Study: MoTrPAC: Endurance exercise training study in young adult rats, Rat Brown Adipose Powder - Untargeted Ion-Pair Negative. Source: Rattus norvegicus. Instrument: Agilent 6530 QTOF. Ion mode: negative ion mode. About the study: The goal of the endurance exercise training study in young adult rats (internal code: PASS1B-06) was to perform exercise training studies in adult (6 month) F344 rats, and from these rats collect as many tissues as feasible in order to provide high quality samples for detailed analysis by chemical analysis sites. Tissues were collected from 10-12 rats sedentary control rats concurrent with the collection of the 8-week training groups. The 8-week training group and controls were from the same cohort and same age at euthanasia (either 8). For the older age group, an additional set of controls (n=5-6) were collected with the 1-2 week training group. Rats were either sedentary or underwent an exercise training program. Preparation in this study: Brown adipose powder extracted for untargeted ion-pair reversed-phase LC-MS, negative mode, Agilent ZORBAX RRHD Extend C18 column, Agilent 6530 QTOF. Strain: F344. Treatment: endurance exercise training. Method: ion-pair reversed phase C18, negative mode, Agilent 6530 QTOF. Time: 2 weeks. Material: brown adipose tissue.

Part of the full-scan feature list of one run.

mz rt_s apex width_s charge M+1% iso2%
728.152 654 2.6e4 6 1 34 11
606.931 656 1.5e4 10 1 16 5
527.971 657 7.3e4 14 - - -
603.957 657 2.2e4 8 1 18 8
885.112 657 1.5e4 6 1 47 19
505.990 658 9.0e5 9 1 14 4
1012.985 658 2.1e5 7 1 26 8
1034.966 658 7.2e4 9 1 27 9
1050.932 658 3.1e4 6 1 24 13
1065.896 659 3.4e4 9 1 33 11
1056.948 660 2.0e4 12 1 29 11
558.900 661 1.6e4 10 - - -
612.947 663 1.8e4 13 1 15 6
146.966 668 1.4e4 11 - - -
130.944 673 3.8e4 11 1 14 -
132.924 673 1.4e4 11 - - -
61.989 674 8.7e5 10 - - -
326.193 674 4.0e5 10 1 15 3
124.984 674 2.6e5 10 - - -
800.144 674 1.5e4 6 1 38 8
1124.087 677 2.8e4 10 1 42 24
1071.177 678 7.4e5 6 1 43 21
535.085 679 1.7e5 6 2 41 -
1093.158 679 1.4e5 9 1 43 21
1082.167 679 3.8e4 6 2 87 -
1115.139 679 3.4e4 7 1 39 19
1093.659 679 1.4e4 6 1 41 -
766.107 684 2.0e6 6 1 26 10
982.990 684 6.2e5 6 1 21 4
980.015 684 3.8e5 6 1 22 4
788.089 684 2.0e5 7 1 27 11
873.065 685 2.7e4 8 1 31 12
810.071 685 2.4e4 7 1 26 12
895.047 686 1.8e4 7 1 32 13
808.118 690 2.7e5 6 1 29 11
830.099 690 5.7e4 6 1 31 13
372.214 693 1.4e4 6 1 25 6
1122.188 700 2.0e4 7 1 38 25
212.979 701 1.8e4 5 1 7 -
402.297 707 2.9e4 7 1 23 4
399.323 707 2.4e4 7 1 25 4
225.927 724 2.5e4 20 - - -
217.003 724 2.0e4 10 1 8 -
836.150 730 4.8e4 7 1 33 14
850.165 748 2.2e4 7 1 37 14
864.181 771 1.9e4 7 1 33 17
356.171 791 3.6e4 5 1 14 -
293.176 791 2.6e4 5 1 23 -
514.285 808 5.0e4 5 1 27 9
473.218 809 4.0e4 6 1 33 -
558.328 809 2.1e4 6 1 30 -
448.173 819 1.4e4 6 - - -
277.181 821 7.3e4 5 1 18 -
826.786 821 1.4e4 65 - - -
982.993 822 5.3e5 4 1 21 4
980.017 822 2.1e5 4 1 23 4
571.854 824 1.6e4 75 - - -
542.334 827 1.1e6 5 1 32 7
539.359 827 5.8e5 5 1 35 7
146.966 827 3.1e4 90 - - -
1019.704 827 1.4e4 4 1 69 -
401.899 828 1.5e4 68 - - -
486.876 829 1.8e4 68 - - -
656.831 830 1.5e4 70 - - -
59.014 835 2.9e4 6 - - -
367.212 835 2.2e4 5 1 23 -
741.809 835 1.4e4 68 - - -
470.261 837 1.5e4 17 1 33 -
656.804 841 1.4e4 8 - - -
741.778 844 1.5e4 10 - - -
486.856 846 1.6e4 8 - - -
470.239 849 2.0e4 15 1 32 18
826.747 849 1.5e4 18 - - -
501.276 854 4.9e4 5 1 29 12
564.269 854 1.6e4 5 1 31 -
571.827 855 1.7e4 21 - - -
486.855 856 1.6e4 29 - - -
741.774 856 1.4e4 17 - - -
401.880 857 1.5e4 20 - - -
656.801 860 1.4e4 18 - - -
265.137 864 6.8e4 4 1 15 4
297.141 868 3.9e5 8 1 20 5
561.335 868 4.6e4 8 1 35 9
382.116 868 3.9e4 9 1 20 8
552.064 868 2.4e4 9 1 18 9
637.038 868 2.3e4 9 1 20 10
467.090 869 2.2e4 9 - - -
722.012 869 1.5e4 10 1 28 14
205.152 872 2.8e4 5 1 21 -
661.255 876 5.7e4 5 1 33 9
309.165 876 1.7e4 4 - - -
683.236 876 1.5e4 4 1 25 16
496.278 878 1.7e4 4 - - -
312.164 879 1.8e5 9 - - -
361.178 880 4.9e4 4 1 29 10
301.158 880 4.8e4 4 - - -
311.161 882 9.3e5 9 - - -
575.358 882 1.0e5 9 1 34 -
396.136 882 8.4e4 9 1 22 8
313.161 882 5.1e4 10 1 20 3
481.111 882 3.4e4 11 - - -
566.086 882 2.6e4 11 1 24 10
421.216 882 2.1e4 5 1 24 -
645.309 882 2.0e4 9 1 42 22
623.327 882 2.0e4 8 1 42 18
199.165 882 1.5e4 5 - - -
736.036 882 1.4e4 12 1 26 -
651.061 883 2.0e4 12 1 25 -
619.277 886 3.8e5 4 1 33 8
704.253 886 6.5e4 4 1 30 9
789.229 886 2.9e4 4 1 30 -
874.205 886 1.9e4 4 1 36 -
629.320 890 1.5e4 4 - - -
520.268 891 1.9e4 5 1 29 -
450.263 891 1.9e4 5 1 29 -
663.293 891 1.8e4 4 1 33 -
531.273 891 1.5e4 4 1 37 -
410.237 891 1.4e4 4 1 23 -
325.185 892 6.0e5 10 - - -
500.279 892 1.4e5 5 1 27 6
589.389 892 6.0e4 12 1 38 12
386.237 892 4.9e4 4 1 18 -
327.191 892 4.6e4 16 1 20 3
410.162 892 4.5e4 10 - - -
585.256 892 2.3e4 5 1 27 9
507.273 893 6.3e4 5 1 30 5
293.179 893 3.8e4 5 1 14 -
581.321 894 1.5e5 5 1 27 6
578.347 894 7.3e4 5 1 33 8
476.279 894 5.3e4 5 1 26 -
666.299 894 2.0e4 5 1 31 -
844.517 894 1.6e4 5 1 55 21
495.139 896 1.9e4 12 1 25 8
580.117 896 1.4e4 10 1 29 11
524.278 897 5.4e4 6 1 29 -
629.321 897 4.2e4 5 1 35 -
626.346 897 2.0e4 5 1 39 -
972.371 897 1.7e4 5 1 49 17
548.319 898 3.0e4 5 1 32 8
621.305 898 2.2e4 6 1 40 -
279.233 898 1.4e4 5 1 20 -
500.279 899 1.6e5 5 1 30 6
585.256 899 2.2e4 6 1 29 -
868.517 899 1.3e4 5 1 56 22
605.321 900 2.5e5 5 1 33 7
602.347 900 1.4e5 5 1 35 6
690.298 900 2.7e4 5 1 38 -
775.276 900 1.3e4 5 1 36 10
571.290 901 3.3e5 5 1 28 6
718.417 901 3.4e4 4 1 43 13
656.267 901 3.3e4 5 1 30 9
1052.337 901 1.9e4 8 1 54 19
476.278 902 9.2e4 5 1 28 4
948.371 902 2.4e4 6 1 49 23
581.321 903 4.1e5 6 1 29 7
578.346 903 2.3e5 6 1 32 7
666.298 903 4.3e4 7 1 29 7
1100.652 903 3.0e4 4 1 53 19
751.276 903 1.7e4 7 1 35 13
663.323 903 1.4e4 6 1 29 10
509.288 904 3.7e4 5 1 29 8
836.253 904 1.9e4 6 1 31 9
339.200 905 1.3e5 12 1 22 7
362.237 905 6.4e4 5 1 24 9
597.305 906 1.5e5 5 1 29 7
698.286 906 5.8e4 5 1 35 8
1028.337 906 4.7e4 6 1 47 19
695.312 906 4.4e4 5 1 42 10
483.273 906 3.3e4 5 1 30 8
682.282 906 2.1e4 5 1 32 9
337.205 906 1.6e4 5 1 16 -
526.294 907 1.9e4 5 1 30 -
452.278 908 1.4e4 5 1 25 -
557.321 909 1.9e5 5 1 27 -
554.346 909 8.4e4 5 1 29 6
595.385 909 2.8e4 6 1 30 -
642.299 909 2.7e4 5 1 27 6
727.276 909 1.9e4 5 1 26 -
812.253 909 1.6e4 6 1 31 13
522.284 910 3.5e4 5 1 27 -
388.253 911 8.3e4 5 1 21 7
509.289 912 4.8e4 5 1 30 -
546.302 914 2.2e4 5 1 33 -
607.337 914 1.7e4 5 1 31 11
524.319 915 6.8e4 5 1 24 -
478.294 915 5.0e4 5 1 30 -
255.233 915 3.1e4 6 1 19 -
301.217 915 2.7e4 5 1 28 -
527.337 915 1.7e4 5 - - -
668.314 915 1.4e4 5 1 27 -
583.337 916 9.5e4 5 1 30 10
580.362 916 4.5e4 6 1 38 -
544.328 916 2.8e4 5 1 35 -
924.371 916 1.4e4 5 1 50 19
537.256 917 2.0e4 6 1 25 -
452.278 918 1.9e5 5 1 23 4
277.217 918 7.6e4 5 1 22 -
557.322 919 9.9e5 7 1 28 6
554.347 919 9.0e5 6 1 31 6
1052.654 919 1.8e5 5 1 56 18
1049.678 919 5.0e4 5 1 53 20
947.610 919 3.9e4 5 1 50 14
639.324 919 3.5e4 6 1 26 7
636.349 919 3.2e4 6 1 37 10
772.550 919 1.9e4 5 1 53 12
480.308 919 1.9e4 8 - - -
227.202 920 2.2e5 5 1 14 2
642.299 920 6.2e4 9 - - -
722.534 920 4.7e4 4 1 40 13
1137.631 920 3.9e4 6 1 57 21
309.204 920 1.5e4 6 1 22 -
409.236 921 1.8e4 6 1 23 -
472.232 921 1.4e4 7 1 22 -
146.966 922 5.3e4 38 - - -
812.254 922 2.5e4 10 1 30 -
550.335 922 2.4e4 6 1 34 9
727.276 922 2.4e4 9 1 29 9
1004.337 922 1.6e4 8 1 49 16
281.248 922 1.6e4 7 1 22 -
897.231 922 1.4e4 11 1 36 12
599.321 923 5.8e4 5 1 32 -
619.319 923 3.1e4 5 1 38 12
973.626 924 2.2e4 5 1 58 18
478.294 925 3.5e5 6 1 27 -
563.272 925 4.7e4 6 1 29 -
648.249 925 2.3e4 5 1 28 6
560.299 925 1.3e4 5 1 30 -
583.337 926 2.3e5 6 1 29 7
580.362 926 1.3e5 6 1 30 7
528.310 926 2.1e4 5 1 34 8
1030.352 926 1.8e4 8 1 49 19
999.641 926 1.5e4 5 1 60 22
668.314 927 2.8e4 6 1 33 8
838.268 927 1.5e4 7 1 32 9
753.291 927 1.5e4 6 1 31 8
253.217 928 1.8e5 5 1 17 -
327.233 930 2.8e5 5 1 25 3
412.210 930 2.1e4 5 1 31 -
599.320 932 2.0e6 5 1 30 7
684.297 932 1.9e5 6 1 31 8
769.275 932 6.2e4 7 1 30 8
681.322 932 4.7e4 5 1 32 8
854.252 933 3.3e4 8 1 29 9
436.283 934 7.2e4 6 1 27 4
939.229 934 1.9e4 8 1 34 10
303.233 936 1.3e6 5 1 23 2
388.210 936 9.6e4 5 1 21 4
385.236 936 5.1e4 6 1 27 4
629.455 936 4.0e4 4 1 44 11
607.473 936 3.9e4 4 1 43 10
541.326 936 1.7e4 6 1 30 9
473.283 937 5.3e4 5 1 30 -
623.417 937 1.6e4 6 1 39 15
524.299 938 7.6e4 5 1 26 6
609.277 938 1.8e4 5 1 24 -
390.268 939 8.0e4 5 1 24 7
571.337 939 4.5e4 6 1 30 8
511.304 939 3.2e4 5 1 25 5
568.361 939 2.0e4 6 1 27 8
462.299 940 5.8e4 6 1 28 6
279.233 941 2.6e6 5 1 19 2
559.473 941 1.3e5 5 1 41 9
364.210 941 1.2e5 5 1 21 3
361.236 941 9.1e4 6 1 26 4
581.455 941 8.7e4 5 1 36 7
595.319 941 4.9e4 5 1 29 11
299.259 941 2.8e4 5 1 21 -
446.213 941 1.6e4 6 1 23 -
571.854 944 1.5e4 21 - - -
329.249 946 1.8e5 5 1 23 4
480.309 946 2.5e4 6 1 27 -
543.342 946 1.8e4 6 1 23 6
621.335 947 2.1e4 6 1 41 16
585.353 948 3.0e5 7 1 29 6
582.378 948 1.3e5 7 1 33 7
670.330 948 4.6e4 7 1 32 7
755.307 948 3.3e4 7 1 28 11
840.285 948 2.9e4 8 1 31 11
925.263 948 2.1e4 8 1 38 12
1010.241 948 1.6e4 8 1 30 -
267.233 950 1.9e4 5 1 24 -
952.403 951 3.7e4 6 1 48 19
59.014 951 1.5e4 19 - - -
305.249 956 1.2e5 5 1 21 3
552.350 956 4.8e4 5 1 31 -
1032.369 956 2.0e4 6 1 50 21
574.333 956 1.7e4 5 - - -
650.265 957 2.4e4 5 1 31 5
283.264 957 2.2e4 8 1 27 -
735.243 957 1.7e4 4 1 29 6
565.287 958 5.2e4 5 1 27 6
480.310 959 4.4e5 6 1 25 5
1003.673 959 6.0e4 5 1 53 19
562.314 959 1.8e4 6 1 25 8
582.379 961 1.7e6 6 1 31 6
585.354 961 1.5e6 7 1 29 6
1108.718 961 2.3e5 6 1 56 19
1105.742 961 8.5e4 5 1 65 21
664.381 961 6.4e4 6 1 32 8
667.356 961 5.2e4 8 1 34 9
508.341 961 2.1e4 7 1 29 6
568.363 961 1.4e4 8 - - -
1193.693 962 3.8e4 9 1 64 24
670.330 963 7.3e4 15 1 33 9
778.597 964 2.8e5 5 1 45 11
255.233 965 3.2e6 6 1 16 2
511.473 965 2.7e5 5 1 34 7
340.210 965 1.0e5 7 1 21 3
337.236 965 9.7e4 7 1 21 3
533.455 965 7.5e4 5 1 36 7
860.600 965 2.1e4 5 1 52 20
863.574 965 1.5e4 6 1 50 17
982.992 966 3.7e5 4 1 19 3
980.016 966 1.3e5 4 1 22 4
755.307 966 3.6e4 18 1 28 9
840.285 968 3.7e4 15 1 34 11
925.262 968 2.7e4 14 1 35 8
1010.240 969 1.8e4 15 1 36 13
331.264 972 3.1e5 5 1 25 4
416.242 972 1.6e4 6 1 21 -
281.249 973 3.0e6 6 1 19 2
563.505 973 2.3e5 5 1 40 9
366.226 973 1.2e5 7 1 21 3
363.252 973 1.0e5 7 1 24 4
585.486 973 8.6e4 5 1 41 9
804.613 973 4.0e4 7 1 53 17
635.502 973 2.2e4 5 1 48 14
448.229 973 1.5e4 7 1 23 4
464.315 979 5.6e4 6 1 27 5
269.249 982 2.6e4 5 1 23 -
623.350 985 2.7e4 6 1 37 11
307.264 987 1.0e5 5 1 21 3
599.367 987 2.4e4 7 1 33 10
470.261 988 2.8e4 7 1 36 13
269.248 992 5.1e4 6 1 22 3
915.598 992 3.0e4 5 1 60 20
978.594 993 5.1e4 6 1 63 23
980.016 998 3.2e4 4 1 23 4
983.994 998 1.7e4 5 1 22 -
295.264 1000 1.8e4 6 1 27 -
614.354 1011 6.1e4 6 1 35 9
551.359 1011 4.1e4 6 1 37 7
283.264 1011 3.3e4 7 1 21 -
640.371 1016 1.3e4 6 1 32 12
923.505 1023 1.6e4 8 1 48 21
283.264 1024 3.0e6 7 1 18 2
567.536 1024 2.1e5 6 1 40 9
368.242 1024 1.2e5 8 1 23 4
365.267 1024 1.1e5 8 1 22 4
589.518 1024 8.6e4 6 1 41 10
951.896 1024 3.3e4 9 1 76 35
450.245 1024 1.8e4 8 1 25 7
985.831 1024 1.4e4 8 1 61 23
309.280 1030 3.1e5 6 1 22 3
394.258 1030 2.2e4 6 1 26 5
391.284 1030 1.9e4 7 1 30 -
923.506 1036 3.4e4 7 1 50 14
463.289 1039 1.6e4 7 1 35 11
606.380 1039 1.3e4 7 1 39 11
297.280 1045 1.8e4 7 1 17 -
